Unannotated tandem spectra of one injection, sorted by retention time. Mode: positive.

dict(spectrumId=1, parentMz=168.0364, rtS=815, peaks=[
    (168.036,635),
    (152.107,84),
    (151.096,85),
    (151.012,999),
    (150.873,67),
    (150.066,37),
    (148.091,59),
    (134.059,36),
    (127.082,53),
    (126.069,80),
    (125.089,323),
    (124.083,54),
    (123.113,79),
    (110.075,79),
    (110.058,40),
    (109.005,79)
])

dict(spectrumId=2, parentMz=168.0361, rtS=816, peaks=[
    (168.036,368),
    (154.030,31),
    (151.095,158),
    (151.012,999),
    (150.076,51),
    (140.084,75),
    (126.091,24),
    (126.073,67),
    (125.087,310),
    (123.010,59),
    (111.049,68),
    (109.068,63),
    (108.997,76),
    (107.065,93),
    (97.963,74),
    (97.122,52),
    (89.061,51),
    (82.025,58)
])

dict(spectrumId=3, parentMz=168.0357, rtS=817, peaks=[
    (168.038,999),
    (152.013,238),
    (151.164,33),
    (151.096,306),
    (151.037,265),
    (151.009,985),
    (150.069,291),
    (149.108,43),
    (140.105,87),
    (140.088,74),
    (139.093,85),
    (138.030,58),
    (125.083,267),
    (124.083,70),
    (122.070,43),
    (112.088,56),
    (110.062,100),
    (109.001,83),
    (106.033,83),
    (89.065,85),
    (83.009,80)
])

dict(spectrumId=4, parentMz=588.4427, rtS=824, peaks=[
    (440.274,25),
    (439.267,59),
    (400.272,74),
    (399.273,394),
    (383.204,58),
    (325.200,28),
    (310.132,42),
    (309.131,116),
    (287.147,61),
    (270.138,87),
    (269.137,544),
    (254.073,32),
    (253.069,218),
    (214.078,96),
    (213.074,999),
    (211.059,29),
    (209.080,34),
    (185.078,52),
    (181.049,87),
    (169.085,31),
    (167.071,42),
    (139.074,45)
])

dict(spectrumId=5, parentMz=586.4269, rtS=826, peaks=[
    (440.273,86),
    (439.266,274),
    (399.271,265),
    (397.254,232),
    (384.206,72),
    (383.204,401),
    (327.141,55),
    (310.135,131),
    (309.132,689),
    (285.130,190),
    (269.135,365),
    (254.072,160),
    (253.069,999),
    (235.061,94),
    (229.068,238),
    (213.074,591),
    (211.057,167),
    (209.080,191),
    (207.064,94),
    (193.048,90),
    (181.048,243),
    (163.072,85)
])

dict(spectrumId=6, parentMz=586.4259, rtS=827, peaks=[
    (440.271,66),
    (439.268,306),
    (399.272,109),
    (397.255,224),
    (384.208,95),
    (383.205,402),
    (310.134,109),
    (309.131,722),
    (285.132,210),
    (269.136,103),
    (267.121,63),
    (254.073,154),
    (253.068,999),
    (235.058,106),
    (229.069,172),
    (213.074,229),
    (211.059,193),
    (209.079,165),
    (207.064,81),
    (193.047,83),
    (181.048,284),
    (163.073,115)
])

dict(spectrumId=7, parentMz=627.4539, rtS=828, peaks=[
    (625.388,149),
    (441.294,119),
    (369.188,437),
    (368.171,237),
    (351.177,90),
    (340.172,185),
    (322.156,120),
    (313.124,172),
    (312.113,140),
    (296.120,204),
    (295.113,999),
    (294.094,225),
    (293.112,119),
    (277.108,212),
    (267.117,131),
    (266.103,159),
    (238.107,119),
    (211.047,95),
    (195.112,96),
    (169.039,95),
    (168.037,501),
    (167.038,109)
])

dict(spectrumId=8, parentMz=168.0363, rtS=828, peaks=[
    (151.093,36),
    (151.011,999),
    (150.171,20),
    (150.086,59),
    (150.061,34),
    (141.090,26),
    (139.102,86),
    (133.085,61),
    (128.074,54),
    (126.089,158),
    (125.084,229),
    (124.085,98),
    (110.060,60),
    (109.078,69),
    (109.041,36),
    (107.049,61)
])

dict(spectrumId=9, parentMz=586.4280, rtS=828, peaks=[
    (440.274,61),
    (439.267,278),
    (397.258,142),
    (384.209,86),
    (383.205,435),
    (310.135,106),
    (309.132,696),
    (286.137,74),
    (285.132,468),
    (269.137,70),
    (267.121,64),
    (254.072,159),
    (253.070,999),
    (235.058,82),
    (229.070,141),
    (213.075,428),
    (211.059,241),
    (209.080,113),
    (207.065,90),
    (193.048,116),
    (181.048,245),
    (163.075,85)
])

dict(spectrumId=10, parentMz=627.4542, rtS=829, peaks=[
    (625.397,172),
    (625.357,122),
    (603.350,198),
    (602.321,301),
    (423.242,106),
    (378.084,198),
    (369.186,306),
    (368.168,220),
    (351.171,107),
    (340.169,132),
    (314.123,122),
    (313.118,99),
    (311.109,148),
    (295.118,999),
    (294.098,189),
    (293.096,112),
    (277.107,161),
    (249.115,136),
    (238.108,127),
    (211.073,128),
    (168.036,447),
    (133.090,113)
])

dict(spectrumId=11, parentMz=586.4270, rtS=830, peaks=[
    (455.335,130),
    (439.269,134),
    (399.272,209),
    (397.259,94),
    (384.207,63),
    (383.204,289),
    (325.198,117),
    (310.136,83),
    (309.132,515),
    (286.137,104),
    (285.132,609),
    (269.137,217),
    (267.120,125),
    (254.074,104),
    (253.070,717),
    (229.071,89),
    (214.079,66),
    (213.075,999),
    (211.058,248),
    (209.080,98),
    (193.049,154),
    (181.047,161)
])

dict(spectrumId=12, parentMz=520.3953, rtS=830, peaks=[
    (520.399,999),
    (505.446,22),
    (479.383,9),
    (409.276,8),
    (408.271,27),
    (313.306,8),
    (296.150,17),
    (279.139,18),
    (278.137,129),
    (255.287,9),
    (255.278,10),
    (251.146,24),
    (250.188,8),
    (250.141,245),
    (232.130,12),
    (209.117,8),
    (191.106,16),
    (175.132,7),
    (173.100,6),
    (149.099,8),
    (113.130,7),
    (71.089,9)
])

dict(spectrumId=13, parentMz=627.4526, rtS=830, peaks=[
    (625.341,108),
    (603.336,263),
    (602.324,660),
    (490.209,275),
    (441.281,98),
    (425.243,157),
    (378.076,267),
    (370.194,212),
    (369.192,448),
    (313.177,153),
    (313.125,388),
    (311.105,100),
    (309.134,89),
    (296.122,139),
    (295.116,999),
    (293.099,164),
    (277.103,330),
    (249.115,103),
    (211.041,150),
    (176.063,131),
    (168.041,131),
    (152.013,91)
])

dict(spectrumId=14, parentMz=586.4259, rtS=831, peaks=[
    (495.329,56),
    (455.334,96),
    (439.271,61),
    (399.273,220),
    (397.255,52),
    (383.205,269),
    (325.199,119),
    (310.133,75),
    (309.132,428),
    (287.147,55),
    (285.132,211),
    (269.136,160),
    (267.122,72),
    (254.072,73),
    (253.069,653),
    (214.077,54),
    (213.075,999),
    (211.058,185),
    (209.079,76),
    (193.049,103),
    (181.049,134),
    (163.075,56)
])

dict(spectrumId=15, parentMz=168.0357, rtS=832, peaks=[
    (168.039,869),
    (152.072,88),
    (151.091,42),
    (151.014,999),
    (150.052,96),
    (149.077,112),
    (140.072,114),
    (137.033,97),
    (126.066,96),
    (125.089,341),
    (125.066,88),
    (124.108,64),
    (124.086,208),
    (112.075,64),
    (109.001,254),
    (108.014,84),
    (101.973,120),
    (97.067,114),
    (89.061,69),
    (84.968,82),
    (82.027,163)
])

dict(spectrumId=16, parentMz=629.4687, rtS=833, peaks=[
    (627.427,76),
    (611.458,93),
    (425.249,215),
    (399.276,77),
    (370.181,143),
    (369.190,160),
    (313.175,392),
    (313.123,314),
    (297.123,127),
    (296.119,113),
    (295.158,185),
    (295.117,999),
    (294.098,146),
    (277.104,385),
    (271.247,84),
    (267.180,87),
    (249.111,83),
    (213.074,179),
    (211.040,162),
    (194.020,108),
    (168.032,131),
    (152.005,122)
])

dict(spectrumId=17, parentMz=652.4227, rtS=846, peaks=[
    (652.427,999),
    (591.400,35),
    (397.189,42),
    (396.183,287),
    (395.181,993),
    (377.168,27),
    (335.158,91),
    (313.183,25),
    (295.165,53),
    (267.168,21)
])

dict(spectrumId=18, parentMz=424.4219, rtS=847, peaks=[
    (367.373,143),
    (366.370,999),
    (349.345,156),
    (331.335,22),
    (268.260,21),
    (259.202,36),
    (247.205,40),
    (229.194,49),
    (226.219,20),
    (191.142,22),
    (135.115,28),
    (123.115,31),
    (114.092,20),
    (111.117,24),
    (109.103,38),
    (97.102,21)
])

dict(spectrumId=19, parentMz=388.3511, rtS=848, peaks=[
    (388.352,999),
    (386.356,51),
    (386.340,44),
    (372.221,27),
    (370.365,19),
    (369.373,46),
    (329.201,39),
    (311.288,18),
    (284.164,17),
    (257.170,47),
    (255.266,22),
    (239.170,17),
    (167.034,112),
    (149.022,603),
    (145.046,69),
    (129.055,31),
    (128.041,45),
    (127.038,357),
    (125.892,18),
    (113.138,39),
    (113.063,45),
    (83.051,18)
])

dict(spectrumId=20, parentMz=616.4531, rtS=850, peaks=[
    (315.183,24),
    (314.182,233),
    (313.179,999),
    (296.174,25),
    (295.167,147),
    (285.185,44),
    (277.160,25),
    (267.173,80),
    (253.123,24),
    (251.143,20),
    (239.180,22),
    (225.129,26),
    (207.114,22),
    (171.079,30),
    (163.110,22)
])

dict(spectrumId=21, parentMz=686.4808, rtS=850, peaks=[
    (610.434,42),
    (609.434,80),
    (498.314,74),
    (497.312,249),
    (438.292,53),
    (437.289,230),
    (385.184,138),
    (382.229,47),
    (381.226,221),
    (367.175,111),
    (326.167,169),
    (325.164,785),
    (311.112,118),
    (309.151,71),
    (308.148,107),
    (270.105,60),
    (269.101,522),
    (252.094,160),
    (251.090,999),
    (233.081,76),
    (223.096,51),
    (205.085,93)
])

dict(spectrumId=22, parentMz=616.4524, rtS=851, peaks=[
    (314.183,193),
    (313.179,999),
    (296.175,34),
    (295.168,168),
    (285.183,28),
    (277.154,20),
    (267.176,63),
    (249.161,22),
    (225.126,37),
    (211.110,23),
    (207.117,32),
    (197.131,22),
    (191.106,26),
    (171.080,27),
    (163.110,28)
])

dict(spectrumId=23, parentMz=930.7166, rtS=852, peaks=[
    (930.723,102),
    (914.721,42),
    (913.713,175),
    (912.713,285),
    (894.707,48),
    (876.692,79),
    (770.677,53),
    (769.677,207),
    (768.669,434),
    (752.672,60),
    (751.665,358),
    (750.661,806),
    (733.650,215),
    (732.652,513),
    (715.643,35),
    (714.639,73),
    (636.557,35),
    (439.405,47),
    (438.401,289),
    (437.399,999),
    (279.231,36),
    (261.221,49)
])

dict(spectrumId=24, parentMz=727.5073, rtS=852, peaks=[
    (727.505,531),
    (568.547,66),
    (539.512,78),
    (538.339,99),
    (537.341,225),
    (522.354,83),
    (451.233,69),
    (409.222,217),
    (407.199,180),
    (351.142,838),
    (334.131,70),
    (325.160,141),
    (305.142,60),
    (297.096,605),
    (282.141,59),
    (280.090,177),
    (279.084,999),
    (242.280,144),
    (191.095,62),
    (175.079,63),
    (95.088,58),
    (89.063,55)
])

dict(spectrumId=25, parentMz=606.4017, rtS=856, peaks=[
    (606.406,999),
    (577.463,23),
    (545.374,22),
    (494.277,25),
    (493.276,60),
    (363.268,16),
    (233.125,28),
    (226.077,23),
    (225.073,92),
    (207.062,15),
    (197.080,36),
    (189.035,16),
    (151.074,17)
])

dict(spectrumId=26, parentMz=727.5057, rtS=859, peaks=[
    (727.509,710),
    (711.521,34),
    (672.629,41),
    (651.496,54),
    (537.346,36),
    (493.348,38),
    (469.234,47),
    (410.218,88),
    (409.222,332),
    (407.207,111),
    (352.137,49),
    (351.141,225),
    (298.099,166),
    (297.095,999),
    (280.087,102),
    (279.082,854),
    (269.105,65),
    (251.087,58),
    (235.097,137),
    (207.098,69),
    (205.088,46),
    (121.062,43)
])

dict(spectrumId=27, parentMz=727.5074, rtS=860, peaks=[
    (727.507,655),
    (711.474,42),
    (581.372,77),
    (537.341,59),
    (521.346,129),
    (463.276,37),
    (411.233,46),
    (410.235,36),
    (409.217,251),
    (407.202,34),
    (351.151,146),
    (298.101,136),
    (297.094,999),
    (280.091,87),
    (279.085,865),
    (269.098,48),
    (252.087,34),
    (251.092,47),
    (235.097,47),
    (233.082,43),
    (189.093,36),
    (100.114,37)
])

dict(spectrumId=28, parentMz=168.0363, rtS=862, peaks=[
    (168.037,458),
    (152.012,124),
    (151.097,206),
    (151.074,51),
    (151.011,999),
    (150.100,64),
    (150.065,246),
    (126.066,78),
    (125.089,579),
    (124.089,231),
    (123.093,42),
    (122.112,72),
    (109.064,128),
    (109.005,77),
    (89.063,101),
    (82.027,163)
])

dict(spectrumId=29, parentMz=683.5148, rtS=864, peaks=[
    (606.467,56),
    (497.308,35),
    (495.353,95),
    (494.348,270),
    (492.334,50),
    (437.287,67),
    (383.221,36),
    (382.221,299),
    (365.215,43),
    (364.211,260),
    (362.196,36),
    (326.160,108),
    (325.163,255),
    (324.145,36),
    (311.112,32),
    (309.151,166),
    (308.148,999),
    (307.138,40),
    (306.131,130),
    (290.140,74),
    (269.102,204),
    (251.091,114)
])

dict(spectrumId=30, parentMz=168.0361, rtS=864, peaks=[
    (152.077,61),
    (151.097,234),
    (151.042,80),
    (151.012,999),
    (150.076,54),
    (149.062,33),
    (141.062,73),
    (133.085,99),
    (131.090,102),
    (126.089,80),
    (125.104,157),
    (125.082,148),
    (124.094,64),
    (123.095,60),
    (123.078,62),
    (109.065,57),
    (109.038,100),
    (109.001,335),
    (98.067,73),
    (97.892,80),
    (82.025,83)
])

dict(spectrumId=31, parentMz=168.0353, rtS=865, peaks=[
    (168.035,463),
    (152.104,74),
    (151.125,86),
    (151.094,128),
    (151.079,147),
    (151.010,999),
    (150.062,181),
    (132.066,96),
    (125.086,403),
    (124.089,124),
    (123.080,108),
    (110.073,77),
    (109.074,96),
    (109.000,318),
    (82.028,344),
    (74.066,82)
])

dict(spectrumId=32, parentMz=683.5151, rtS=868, peaks=[
    (606.471,35),
    (497.309,40),
    (495.350,73),
    (494.346,202),
    (437.287,29),
    (420.273,32),
    (383.224,51),
    (382.220,246),
    (365.211,42),
    (364.211,214),
    (362.194,34),
    (326.159,78),
    (325.162,119),
    (309.151,188),
    (308.148,999),
    (307.150,25),
    (306.131,64),
    (290.137,61),
    (269.101,72),
    (262.141,43),
    (251.090,158),
    (233.079,29)
])

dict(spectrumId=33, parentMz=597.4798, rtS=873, peaks=[
    (523.396,44),
    (411.272,184),
    (339.197,73),
    (338.194,430),
    (337.197,75),
    (336.178,65),
    (299.146,126),
    (283.135,57),
    (282.131,344),
    (281.136,194),
    (280.117,52),
    (265.124,157),
    (264.121,999),
    (263.110,41),
    (262.106,155),
    (243.084,49),
    (236.127,42),
    (225.074,663),
    (207.064,117),
    (192.137,93),
    (190.121,45),
    (179.069,44)
])

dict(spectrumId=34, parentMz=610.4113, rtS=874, peaks=[
    (610.413,365),
    (355.175,33),
    (354.173,236),
    (353.170,999),
    (336.166,27),
    (335.159,140)
])

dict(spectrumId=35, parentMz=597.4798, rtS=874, peaks=[
    (523.397,72),
    (450.319,35),
    (411.273,111),
    (394.256,35),
    (339.198,93),
    (338.194,444),
    (337.198,88),
    (336.178,54),
    (299.147,70),
    (283.135,53),
    (282.131,394),
    (281.136,154),
    (280.117,57),
    (265.124,168),
    (264.122,999),
    (262.106,131),
    (243.085,32),
    (236.125,37),
    (225.074,416),
    (207.064,69),
    (192.136,100),
    (190.120,50)
])

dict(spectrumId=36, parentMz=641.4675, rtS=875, peaks=[
    (639.419,171),
    (625.456,194),
    (624.381,383),
    (623.375,275),
    (568.319,224),
    (497.385,181),
    (369.217,210),
    (338.187,261),
    (338.163,222),
    (323.186,192),
    (299.148,173),
    (283.135,251),
    (282.136,198),
    (281.128,265),
    (271.076,420),
    (264.119,420),
    (253.066,999),
    (237.128,188),
    (225.074,271),
    (209.076,249),
    (192.141,359),
    (163.072,267)
])

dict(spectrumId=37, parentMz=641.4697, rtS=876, peaks=[
    (641.479,220),
    (641.463,315),
    (624.403,126),
    (623.379,137),
    (538.453,134),
    (495.318,116),
    (467.370,169),
    (383.204,191),
    (338.193,280),
    (337.228,115),
    (325.201,125),
    (313.182,493),
    (282.127,171),
    (271.077,324),
    (264.121,281),
    (253.071,999),
    (225.074,174),
    (211.043,149),
    (191.096,119),
    (181.047,173),
    (168.036,311),
    (163.075,198)
])

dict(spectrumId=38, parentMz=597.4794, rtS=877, peaks=[
    (523.397,37),
    (448.307,32),
    (411.273,44),
    (394.256,47),
    (339.197,68),
    (338.194,367),
    (337.196,72),
    (336.179,87),
    (318.169,27),
    (283.134,65),
    (282.132,419),
    (281.130,76),
    (280.115,127),
    (265.125,164),
    (264.121,999),
    (263.109,48),
    (262.105,247),
    (236.126,31),
    (225.074,149),
    (207.064,39),
    (192.137,94),
    (190.123,47)
])

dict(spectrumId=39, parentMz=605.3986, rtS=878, peaks=[
    (605.401,999),
    (603.519,59),
    (603.444,798),
    (602.434,110),
    (544.546,40),
    (491.316,51),
    (314.182,177),
    (313.178,534),
    (312.154,43),
    (311.149,47),
    (295.166,60),
    (285.183,43),
    (270.102,32),
    (269.100,67),
    (267.171,64),
    (256.084,31),
    (255.082,61),
    (239.134,30),
    (227.088,38),
    (225.075,77),
    (209.080,36),
    (163.076,41)
])

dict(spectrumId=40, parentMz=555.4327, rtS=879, peaks=[
    (553.215,110),
    (497.376,156),
    (446.124,190),
    (430.083,174),
    (374.089,286),
    (373.093,311),
    (372.099,999),
    (371.095,261),
    (357.067,375),
    (356.078,383),
    (355.065,273),
    (300.061,165),
    (299.185,167),
    (299.072,180),
    (298.080,130),
    (297.081,240),
    (281.174,286),
    (239.097,303),
    (226.065,120),
    (225.056,189),
    (224.069,238),
    (223.059,479)
])

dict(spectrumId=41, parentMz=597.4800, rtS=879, peaks=[
    (448.303,44),
    (394.258,32),
    (339.198,54),
    (338.194,280),
    (337.193,56),
    (336.179,79),
    (318.168,29),
    (283.134,61),
    (282.132,410),
    (281.132,50),
    (280.116,126),
    (265.124,168),
    (264.122,999),
    (263.108,51),
    (262.106,213),
    (236.126,42),
    (225.074,49),
    (220.094,28),
    (207.064,24),
    (192.136,95),
    (190.121,54),
    (163.111,27)
])

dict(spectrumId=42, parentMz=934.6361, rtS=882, peaks=[
    (934.642,999),
    (861.549,54),
    (806.490,94),
    (805.487,180),
    (751.431,67),
    (750.428,289),
    (749.426,752),
    (732.416,52),
    (731.415,122),
    (694.367,177),
    (693.363,416),
    (675.352,69),
    (639.425,72),
    (638.304,97),
    (637.301,243),
    (583.362,84),
    (581.238,109),
    (528.303,102),
    (527.300,310),
    (471.238,153),
    (415.175,109),
    (259.168,74)
])

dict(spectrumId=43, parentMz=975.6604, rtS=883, peaks=[
    (975.664,999),
    (973.645,6),
    (899.673,7),
    (814.662,11),
    (776.686,6),
    (775.425,10),
    (750.650,16),
    (749.417,8),
    (733.660,9),
    (732.651,9),
    (638.320,6),
    (637.295,8),
    (553.287,7),
    (528.304,8),
    (527.284,6),
    (487.239,6),
    (471.234,7),
    (459.175,12),
    (259.167,17),
    (219.171,12),
    (205.115,15),
    (124.087,7)
])

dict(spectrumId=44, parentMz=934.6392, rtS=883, peaks=[
    (934.642,518),
    (861.550,60),
    (806.491,106),
    (805.490,272),
    (751.432,73),
    (750.430,439),
    (749.429,999),
    (732.416,63),
    (731.416,127),
    (695.369,42),
    (694.367,226),
    (693.365,725),
    (675.353,76),
    (639.424,76),
    (638.304,98),
    (637.302,399),
    (583.362,80),
    (581.238,106),
    (528.303,93),
    (527.301,434),
    (471.237,138),
    (415.175,115)
])

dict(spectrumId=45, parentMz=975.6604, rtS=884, peaks=[
    (975.663,999),
    (775.421,5),
    (749.433,6),
    (719.350,6),
    (718.361,7),
    (693.373,6),
    (459.184,7),
    (259.163,6),
    (205.126,24)
])

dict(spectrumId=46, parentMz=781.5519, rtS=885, peaks=[
    (781.554,115),
    (765.561,30),
    (706.530,27),
    (705.529,87),
    (704.506,72),
    (593.385,78),
    (592.384,166),
    (533.363,63),
    (532.360,203),
    (480.257,58),
    (476.297,45),
    (462.248,29),
    (422.240,40),
    (421.239,235),
    (420.237,999),
    (402.229,67),
    (365.175,83),
    (364.174,431),
    (347.167,66),
    (346.164,326),
    (328.152,34),
    (318.170,34)
])

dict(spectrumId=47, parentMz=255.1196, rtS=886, peaks=[
    (239.149,564),
    (237.156,84),
    (232.053,88),
    (232.011,101),
    (207.131,82),
    (199.068,103),
    (189.885,119),
    (188.081,98),
    (183.142,140),
    (181.124,96),
    (181.047,999),
    (180.080,103),
    (170.135,90),
    (156.089,117),
    (153.057,86),
    (150.985,107),
    (137.060,124),
    (135.047,201),
    (133.082,193),
    (109.065,595),
    (97.065,90),
    (79.055,128)
])

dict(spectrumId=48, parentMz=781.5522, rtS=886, peaks=[
    (781.557,153),
    (765.558,41),
    (705.530,75),
    (704.509,102),
    (593.389,68),
    (592.384,170),
    (533.363,80),
    (532.362,203),
    (480.259,68),
    (476.297,57),
    (462.251,30),
    (422.240,45),
    (421.240,254),
    (420.237,999),
    (402.226,54),
    (365.177,85),
    (364.173,476),
    (347.165,85),
    (346.164,377),
    (328.152,37),
    (318.167,40),
    (300.155,27)
])

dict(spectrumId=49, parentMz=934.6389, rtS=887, peaks=[
    (934.642,999),
    (861.550,53),
    (806.492,93),
    (805.487,184),
    (751.432,56),
    (750.429,270),
    (749.427,607),
    (732.418,43),
    (731.415,102),
    (694.367,154),
    (693.364,383),
    (675.352,58),
    (639.425,65),
    (638.302,82),
    (637.300,222),
    (583.363,80),
    (581.237,102),
    (528.303,101),
    (527.300,308),
    (472.239,35),
    (471.237,137),
    (415.174,81)
])

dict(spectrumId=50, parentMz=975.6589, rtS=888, peaks=[
    (975.668,999),
    (816.694,90),
    (816.656,81),
    (815.706,215),
    (815.664,222),
    (814.659,775),
    (798.683,84),
    (797.650,162),
    (796.656,199),
    (794.707,106),
    (758.672,71),
    (623.542,162),
    (622.540,368),
    (520.363,78),
    (519.365,111),
    (381.150,70),
    (278.233,98),
    (261.216,81),
    (260.236,73),
    (244.001,68),
    (175.118,63),
    (124.084,138)
])

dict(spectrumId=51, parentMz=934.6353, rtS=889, peaks=[
    (934.636,999),
    (861.550,68),
    (806.487,166),
    (805.489,282),
    (751.430,68),
    (750.427,351),
    (749.426,837),
    (731.412,104),
    (694.367,141),
    (693.362,521),
    (675.350,53),
    (639.421,118),
    (638.307,70),
    (637.299,276),
    (583.361,91),
    (581.242,119),
    (528.302,117),
    (527.299,378),
    (472.238,48),
    (471.237,134),
    (415.172,84),
    (259.169,189)
])

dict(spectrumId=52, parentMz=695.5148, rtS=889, peaks=[
    (618.477,50),
    (507.348,91),
    (506.346,272),
    (432.274,20),
    (395.223,82),
    (394.221,328),
    (377.214,93),
    (376.210,319),
    (338.158,70),
    (321.151,208),
    (320.147,999),
    (302.138,94),
    (292.151,22),
    (274.141,34),
    (256.131,35)
])

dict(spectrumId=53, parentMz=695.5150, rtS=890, peaks=[
    (695.522,26),
    (619.481,34),
    (618.471,72),
    (507.352,120),
    (506.346,367),
    (450.283,25),
    (395.223,101),
    (394.221,386),
    (377.212,80),
    (376.210,388),
    (358.202,26),
    (338.158,89),
    (322.154,27),
    (321.151,194),
    (320.148,999),
    (302.138,70),
    (292.154,30),
    (274.140,49),
    (256.131,38)
])

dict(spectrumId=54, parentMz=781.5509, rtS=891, peaks=[
    (781.557,156),
    (765.553,33),
    (705.526,88),
    (704.509,142),
    (593.385,86),
    (592.386,232),
    (533.366,62),
    (532.362,200),
    (480.260,106),
    (477.302,49),
    (476.298,136),
    (462.248,59),
    (422.241,32),
    (421.240,245),
    (420.237,999),
    (406.186,48),
    (402.226,45),
    (365.175,146),
    (364.174,647),
    (347.167,158),
    (346.163,660),
    (318.169,44)
])

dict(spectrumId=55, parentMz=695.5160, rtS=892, peaks=[
    (695.519,21),
    (618.477,55),
    (508.349,21),
    (507.352,92),
    (506.347,310),
    (432.276,22),
    (395.224,77),
    (394.221,341),
    (377.214,63),
    (376.210,273),
    (338.160,81),
    (322.157,21),
    (321.150,190),
    (320.148,999),
    (302.137,68),
    (292.155,23),
    (274.142,52),
    (256.131,37)
])

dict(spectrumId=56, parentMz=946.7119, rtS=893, peaks=[
    (946.719,60),
    (927.736,24),
    (926.723,26),
    (786.666,101),
    (785.669,473),
    (784.667,999),
    (783.687,36),
    (782.675,30),
    (767.663,123),
    (766.657,276),
    (765.676,80),
    (764.672,143),
    (749.651,33),
    (748.658,68),
    (747.672,77),
    (746.668,109),
    (594.507,32),
    (480.441,26),
    (452.418,111),
    (451.415,241),
    (438.429,32),
    (328.246,31)
])

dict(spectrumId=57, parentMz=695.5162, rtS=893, peaks=[
    (618.474,44),
    (562.410,20),
    (507.351,82),
    (506.347,250),
    (432.273,24),
    (395.224,72),
    (394.222,294),
    (377.215,54),
    (376.210,258),
    (358.200,22),
    (338.158,82),
    (322.154,20),
    (321.152,230),
    (320.149,999),
    (302.138,72),
    (292.152,30),
    (274.143,46),
    (256.131,37)
])

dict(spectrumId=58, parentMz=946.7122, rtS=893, peaks=[
    (946.716,69),
    (928.717,27),
    (927.722,40),
    (926.723,41),
    (786.676,104),
    (785.671,493),
    (784.667,999),
    (783.691,40),
    (782.684,58),
    (768.665,21),
    (767.663,114),
    (766.655,242),
    (765.680,120),
    (764.677,176),
    (749.664,22),
    (748.640,51),
    (747.665,84),
    (746.668,125),
    (594.513,36),
    (452.418,78),
    (451.412,219),
    (328.245,30)
])

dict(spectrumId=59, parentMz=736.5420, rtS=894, peaks=[
    (736.544,784),
    (734.489,999),
    (733.487,406),
    (590.397,76),
    (478.278,160),
    (460.288,40),
    (418.253,44),
    (394.228,78),
    (376.213,38),
    (366.150,199),
    (350.145,41),
    (349.143,195),
    (348.144,779),
    (320.149,94),
    (304.155,82),
    (302.139,44),
    (258.157,57),
    (256.128,43),
    (242.289,90),
    (184.070,88),
    (181.049,185),
    (113.131,45)
])

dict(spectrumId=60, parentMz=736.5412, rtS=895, peaks=[
    (736.545,999),
    (734.486,984),
    (733.478,339),
    (673.482,43),
    (590.406,106),
    (506.341,92),
    (479.284,46),
    (478.278,108),
    (394.222,40),
    (376.207,38),
    (366.152,204),
    (349.170,34),
    (349.140,78),
    (348.142,908),
    (330.130,36),
    (320.147,58),
    (304.151,41),
    (302.142,38),
    (295.169,48),
    (258.153,37),
    (184.077,53),
    (181.047,70)
])

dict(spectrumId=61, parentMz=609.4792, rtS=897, peaks=[
    (462.325,29),
    (351.198,121),
    (350.196,561),
    (295.135,56),
    (294.132,376),
    (277.125,195),
    (276.123,999),
    (266.138,28),
    (250.144,50),
    (248.127,29),
    (205.140,46),
    (204.137,348),
    (202.123,42),
    (177.124,26),
    (174.126,58),
    (147.116,29),
    (121.066,52)
])

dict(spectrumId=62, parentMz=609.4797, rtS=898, peaks=[
    (463.319,24),
    (462.318,46),
    (406.259,20),
    (351.198,138),
    (350.195,639),
    (295.135,74),
    (294.133,428),
    (278.124,21),
    (277.125,189),
    (276.122,999),
    (266.138,22),
    (250.141,52),
    (248.130,36),
    (205.140,57),
    (204.137,362),
    (202.122,44),
    (177.125,38),
    (174.127,58),
    (147.116,25),
    (121.065,69)
])

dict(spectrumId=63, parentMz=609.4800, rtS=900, peaks=[
    (462.323,22),
    (406.257,29),
    (351.198,100),
    (350.195,445),
    (295.135,74),
    (294.132,441),
    (277.123,180),
    (276.122,999),
    (266.138,21),
    (250.143,32),
    (248.129,30),
    (205.140,59),
    (204.137,363),
    (202.122,56),
    (177.127,41),
    (174.127,66),
    (147.117,21),
    (121.065,56)
])

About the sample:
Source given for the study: eudicotyledons
Acquired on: Maxis II q-TOF
Preparation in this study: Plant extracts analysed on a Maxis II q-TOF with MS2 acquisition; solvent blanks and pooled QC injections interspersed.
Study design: Untargeted LC-MS/MS profiling of various Euphorbia species and plant parts (stems, trunks, pools) with QC and solvent blank runs. The design compares species, with no intervention.
Title: Various plant parts
Accession: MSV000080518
